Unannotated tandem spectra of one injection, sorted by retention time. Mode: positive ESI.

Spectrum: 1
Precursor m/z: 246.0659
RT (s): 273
Peak m/z|abundance
228.052|100
182.064|14
212.072|13
204.050|10
229.053|9
246.063|7
167.079|7
194.065|7
213.085|7
166.067|5
$$$$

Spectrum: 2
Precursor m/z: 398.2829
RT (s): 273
Peak m/z|abundance
331.212|100
131.075|69
103.080|15
396.271|9
331.171|8
395.244|7
159.123|6
147.120|6
132.078|6
346.084|5
$$$$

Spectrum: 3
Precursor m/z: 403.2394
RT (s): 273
Peak m/z|abundance
331.212|100
332.216|17
333.218|2
273.170|2
$$$$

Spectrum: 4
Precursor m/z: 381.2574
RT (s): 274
Peak m/z|abundance
131.074|100
103.081|25
119.090|12
381.263|12
117.096|11
231.143|11
85.070|5
379.252|5
143.089|5
185.101|5
$$$$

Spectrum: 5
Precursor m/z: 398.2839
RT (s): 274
Peak m/z|abundance
331.212|100
131.075|64
103.081|13
132.077|7
396.246|7
395.241|6
117.096|4
379.299|4
396.280|4
381.320|4
$$$$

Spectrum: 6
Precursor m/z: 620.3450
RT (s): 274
Peak m/z|abundance
373.179|100
206.122|99
466.236|85
454.273|80
277.195|73
472.282|58
520.273|54
502.262|50
464.222|50
465.227|45
$$$$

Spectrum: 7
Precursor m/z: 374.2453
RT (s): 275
Peak m/z|abundance
95.091|100
81.076|61
109.106|60
107.091|59
135.122|52
147.122|46
313.220|39
261.224|35
161.137|35
133.106|28
$$$$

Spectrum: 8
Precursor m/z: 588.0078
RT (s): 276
Peak m/z|abundance
343.168|100
344.172|15
466.236|7
467.243|6
464.223|2
465.228|2
120.086|1
468.250|1
199.185|1
86.102|1
$$$$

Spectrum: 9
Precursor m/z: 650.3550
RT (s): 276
Peak m/z|abundance
367.120|100
307.205|70
335.094|55
236.133|54
502.294|50
201.059|41
472.282|40
484.285|36
167.074|34
206.122|30
$$$$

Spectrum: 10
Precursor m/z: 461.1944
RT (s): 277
Peak m/z|abundance
461.187|100
130.054|55
148.065|38
304.192|23
120.085|20
286.184|19
373.151|16
136.066|16
137.064|12
116.076|11
$$$$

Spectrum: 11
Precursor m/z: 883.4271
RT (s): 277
Peak m/z|abundance
617.250|100
323.095|68
439.188|56
618.256|41
589.256|20
440.192|16
315.137|15
422.163|14
324.098|13
619.256|9
$$$$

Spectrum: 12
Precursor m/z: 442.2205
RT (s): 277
Peak m/z|abundance
137.064|100
323.097|53
250.148|49
375.236|32
177.058|29
267.173|25
422.167|22
439.188|19
291.073|19
324.095|18
$$$$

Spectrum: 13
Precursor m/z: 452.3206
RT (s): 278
Peak m/z|abundance
110.076|100
156.081|89
137.064|45
406.311|43
450.297|29
133.033|19
159.120|18
253.198|16
407.307|16
397.309|14
$$$$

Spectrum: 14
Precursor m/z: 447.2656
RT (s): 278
Peak m/z|abundance
375.238|100
376.241|22
351.187|5
110.076|4
137.065|4
136.067|4
134.031|4
395.298|3
159.122|3
223.135|3
$$$$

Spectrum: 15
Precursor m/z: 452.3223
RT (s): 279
Peak m/z|abundance
110.076|100
156.082|80
406.310|49
407.309|30
450.292|29
137.064|28
177.059|19
351.188|18
253.198|18
449.263|15
$$$$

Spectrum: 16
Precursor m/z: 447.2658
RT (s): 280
Peak m/z|abundance
375.237|100
376.242|22
110.075|3
445.258|3
369.196|3
377.244|3
317.195|3
351.184|2
137.064|2
109.105|2
$$$$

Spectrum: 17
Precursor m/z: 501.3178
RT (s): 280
Peak m/z|abundance
245.168|100
273.163|54
217.174|52
98.101|21
246.171|18
116.076|14
229.159|13
134.101|12
132.086|10
274.166|10
$$$$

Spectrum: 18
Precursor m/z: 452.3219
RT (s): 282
Peak m/z|abundance
156.082|100
110.076|86
406.308|50
449.267|16
407.308|16
408.324|15
283.207|14
450.295|13
397.313|13
271.206|12
$$$$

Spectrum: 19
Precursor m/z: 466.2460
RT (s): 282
Peak m/z|abundance
225.164|100
181.138|48
169.139|28
253.159|26
86.102|22
320.087|20
345.147|19
279.173|19
112.080|17
226.167|17
$$$$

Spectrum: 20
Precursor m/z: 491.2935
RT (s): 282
Peak m/z|abundance
419.264|100
420.267|22
351.188|10
369.198|9
489.321|7
247.089|4
421.271|4
233.169|4
120.086|4
149.101|3
$$$$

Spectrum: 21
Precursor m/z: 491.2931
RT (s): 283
Peak m/z|abundance
419.264|100
420.267|23
369.196|7
351.188|6
421.273|3
133.106|3
333.177|3
147.120|3
489.323|2
361.222|2
$$$$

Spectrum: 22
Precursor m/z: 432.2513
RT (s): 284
Peak m/z|abundance
229.059|100
228.051|87
240.108|19
414.233|18
165.095|14
368.228|13
304.124|12
258.118|11
109.106|10
293.214|10
$$$$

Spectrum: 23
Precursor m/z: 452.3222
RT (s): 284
Peak m/z|abundance
110.076|100
156.081|91
406.309|77
407.312|23
177.059|20
397.313|17
147.121|16
415.321|13
145.106|11
408.322|10
$$$$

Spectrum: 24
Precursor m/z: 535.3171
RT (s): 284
Peak m/z|abundance
410.293|100
126.027|41
249.189|40
411.295|26
409.308|18
144.107|16
462.270|13
148.008|11
484.252|9
147.121|9
$$$$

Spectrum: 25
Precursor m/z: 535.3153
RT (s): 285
Peak m/z|abundance
410.293|100
126.027|47
249.189|45
411.296|29
144.107|20
463.289|18
409.308|17
121.106|15
85.034|13
462.269|13
$$$$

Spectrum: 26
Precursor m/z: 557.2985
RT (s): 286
Peak m/z|abundance
554.248|100
148.009|59
192.106|51
555.249|51
373.202|21
305.190|21
498.217|20
536.238|16
288.198|12
396.185|12
$$$$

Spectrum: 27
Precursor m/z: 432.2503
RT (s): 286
Peak m/z|abundance
229.058|100
228.052|89
216.109|55
293.214|28
170.105|28
240.108|28
414.231|25
242.124|25
258.121|22
369.198|22
$$$$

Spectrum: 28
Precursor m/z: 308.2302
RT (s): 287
Peak m/z|abundance
144.086|100
145.090|21
135.121|20
149.137|15
93.075|15
133.105|15
107.090|13
107.054|11
132.106|10
171.020|10
$$$$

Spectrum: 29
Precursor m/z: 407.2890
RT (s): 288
Peak m/z|abundance
353.251|100
213.167|87
371.262|74
325.254|60
199.152|49
227.146|39
145.106|34
185.136|30
245.157|30
107.091|29
$$$$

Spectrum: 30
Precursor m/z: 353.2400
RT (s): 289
Peak m/z|abundance
351.215|100
105.077|57
145.107|57
195.114|52
109.106|52
194.095|49
81.075|48
143.091|47
147.121|46
121.106|45
$$$$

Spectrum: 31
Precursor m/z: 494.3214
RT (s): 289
Peak m/z|abundance
312.199|100
287.168|62
313.187|49
330.210|47
258.188|39
245.157|37
419.264|34
376.214|28
491.284|27
161.064|21
$$$$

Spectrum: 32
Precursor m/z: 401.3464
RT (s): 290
Peak m/z|abundance
366.303|100
383.331|66
348.293|31
72.087|30
384.313|27
365.316|24
95.091|21
367.311|21
267.235|19
109.107|16
$$$$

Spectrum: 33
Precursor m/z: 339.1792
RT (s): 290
Peak m/z|abundance
144.085|100
137.065|24
145.088|11
138.067|2
143.080|2
85.034|2
109.107|1
117.074|1
135.085|1
91.060|1
$$$$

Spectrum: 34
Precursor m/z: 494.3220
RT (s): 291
Peak m/z|abundance
312.199|100
330.209|50
287.168|47
313.187|38
331.083|37
245.158|35
258.189|27
376.215|26
491.285|18
161.064|18
$$$$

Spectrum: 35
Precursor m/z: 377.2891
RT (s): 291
Peak m/z|abundance
342.247|100
216.107|81
359.273|68
228.052|50
243.178|37
163.080|30
93.076|29
271.172|27
147.085|27
131.090|27
$$$$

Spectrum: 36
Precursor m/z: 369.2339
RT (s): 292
Peak m/z|abundance
200.207|100
216.198|73
119.090|67
145.107|64
213.170|63
121.105|54
161.136|51
149.138|51
157.105|51
147.122|44
$$$$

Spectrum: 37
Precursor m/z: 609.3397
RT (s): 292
Peak m/z|abundance
180.106|100
303.174|45
484.246|17
181.110|12
569.245|11
182.086|9
124.081|7
304.177|7
164.075|5
287.143|5
$$$$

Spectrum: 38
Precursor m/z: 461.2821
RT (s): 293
Peak m/z|abundance
389.253|100
390.258|22
391.259|3
331.213|2
$$$$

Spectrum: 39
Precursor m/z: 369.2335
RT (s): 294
Peak m/z|abundance
355.265|100
159.121|42
147.121|35
145.106|33
213.168|33
157.104|30
119.090|29
133.106|27
121.107|25
131.091|25
$$$$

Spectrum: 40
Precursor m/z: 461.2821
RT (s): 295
Peak m/z|abundance
389.253|100
390.257|24
391.259|3
331.212|2
$$$$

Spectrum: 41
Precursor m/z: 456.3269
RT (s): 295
Peak m/z|abundance
389.254|100
131.075|36
103.081|7
454.329|3
132.078|3
189.116|2
175.138|2
117.096|2
331.212|2
351.191|2
$$$$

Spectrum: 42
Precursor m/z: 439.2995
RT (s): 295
Peak m/z|abundance
131.075|100
137.064|31
123.048|28
277.184|19
103.080|19
85.035|13
382.321|10
177.059|9
132.078|8
351.089|8
$$$$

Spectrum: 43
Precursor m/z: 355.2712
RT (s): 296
Peak m/z|abundance
200.206|100
145.106|62
147.120|55
105.076|53
131.091|53
159.122|50
133.106|46
157.106|45
213.169|45
107.090|43
$$$$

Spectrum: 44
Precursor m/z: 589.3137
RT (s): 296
Peak m/z|abundance
464.220|100
465.227|88
466.233|37
421.239|21
348.210|20
406.215|17
392.200|14
346.194|11
467.237|8
447.217|7
$$$$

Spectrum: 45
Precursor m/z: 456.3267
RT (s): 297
Peak m/z|abundance
389.254|100
131.075|36
103.081|9
351.188|5
132.078|3
369.196|2
454.331|2
331.212|2
189.114|1
117.095|1
$$$$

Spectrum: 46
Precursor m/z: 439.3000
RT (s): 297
Peak m/z|abundance
137.065|100
131.075|89
308.072|42
351.090|26
103.081|21
250.148|11
422.162|10
85.071|9
151.081|9
138.069|8
$$$$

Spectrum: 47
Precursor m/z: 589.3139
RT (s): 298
Peak m/z|abundance
464.221|100
465.227|94
466.234|60
348.210|21
421.239|21
406.215|19
392.200|14
299.142|12
467.238|12
346.194|11
$$$$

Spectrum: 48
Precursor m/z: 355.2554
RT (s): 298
Peak m/z|abundance
200.206|100
353.235|85
159.121|63
145.105|54
161.138|40
157.105|38
213.165|32
119.090|32
107.091|32
133.106|31
$$$$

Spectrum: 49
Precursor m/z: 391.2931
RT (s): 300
Peak m/z|abundance
355.266|100
147.122|80
133.105|59
161.137|58
232.174|54
207.142|43
159.121|41
145.106|41
119.090|40
107.091|36
$$$$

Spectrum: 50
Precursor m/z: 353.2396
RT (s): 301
Peak m/z|abundance
159.122|100
124.044|88
145.104|70
351.220|67
157.106|60
107.092|59
105.075|55
147.121|55
133.105|53
161.139|49
$$$$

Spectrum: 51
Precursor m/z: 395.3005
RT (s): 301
Peak m/z|abundance
330.246|100
377.283|94
359.272|85
245.193|54
273.189|50
360.261|47
163.080|46
151.080|46
147.086|44
175.116|34
$$$$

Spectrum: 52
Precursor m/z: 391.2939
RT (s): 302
Peak m/z|abundance
355.266|100
147.121|66
161.138|65
159.121|57
133.106|52
119.090|46
145.107|40
107.091|39
261.190|38
377.281|34
$$$$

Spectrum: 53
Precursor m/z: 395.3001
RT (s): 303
Peak m/z|abundance
330.246|100
377.283|93
359.272|90
245.194|63
163.080|57
147.085|52
273.189|51
360.259|50
151.080|41
175.115|40
$$$$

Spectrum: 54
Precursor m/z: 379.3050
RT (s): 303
Peak m/z|abundance
362.272|100
344.262|79
361.287|61
72.087|39
245.193|38
95.091|35
81.075|32
109.106|27
154.092|26
119.091|25
$$$$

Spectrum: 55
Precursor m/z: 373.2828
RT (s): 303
Peak m/z|abundance
228.051|100
355.266|20
229.054|14
147.121|14
159.121|13
133.106|10
211.151|10
247.171|10
107.089|9
135.122|7
$$$$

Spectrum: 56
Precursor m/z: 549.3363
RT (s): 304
Peak m/z|abundance
477.304|100
547.360|47
478.309|25
381.320|11
455.315|11
399.329|9
430.304|8
546.316|6
177.058|5
491.321|4
$$$$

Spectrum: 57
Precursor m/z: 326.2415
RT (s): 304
Peak m/z|abundance
86.102|100
133.106|67
132.106|54
135.122|39
93.076|35
107.091|33
149.137|32
177.131|26
159.122|24
151.116|22
$$$$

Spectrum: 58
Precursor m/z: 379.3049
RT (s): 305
Peak m/z|abundance
362.272|100
245.194|83
344.261|79
147.085|76
72.087|74
361.287|73
95.093|57
109.105|56
377.231|54
81.074|40
$$$$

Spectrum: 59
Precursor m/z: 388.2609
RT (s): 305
Peak m/z|abundance
355.266|100
159.121|61
147.122|38
161.137|36
135.122|29
173.137|23
199.153|23
145.106|21
133.106|21
213.167|21
$$$$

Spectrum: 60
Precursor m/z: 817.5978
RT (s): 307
Peak m/z|abundance
355.266|100
373.277|64
356.269|28
374.280|19
337.256|11
159.122|5
357.272|3
391.287|3
338.259|3
313.218|3
$$$$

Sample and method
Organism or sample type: Mus musculus
MS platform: impact
Latitude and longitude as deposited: 32.84 N, 117.26 W
Health: healthy
Extract: 50% methanol
Infection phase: post
Material: feces
Method: LC-MS C18 positive ESI, maXis Impact
Treatment: uninfected control
Time: day 49 post-infection
Tags: Chagas, fecal, Trypanosoma cruzi
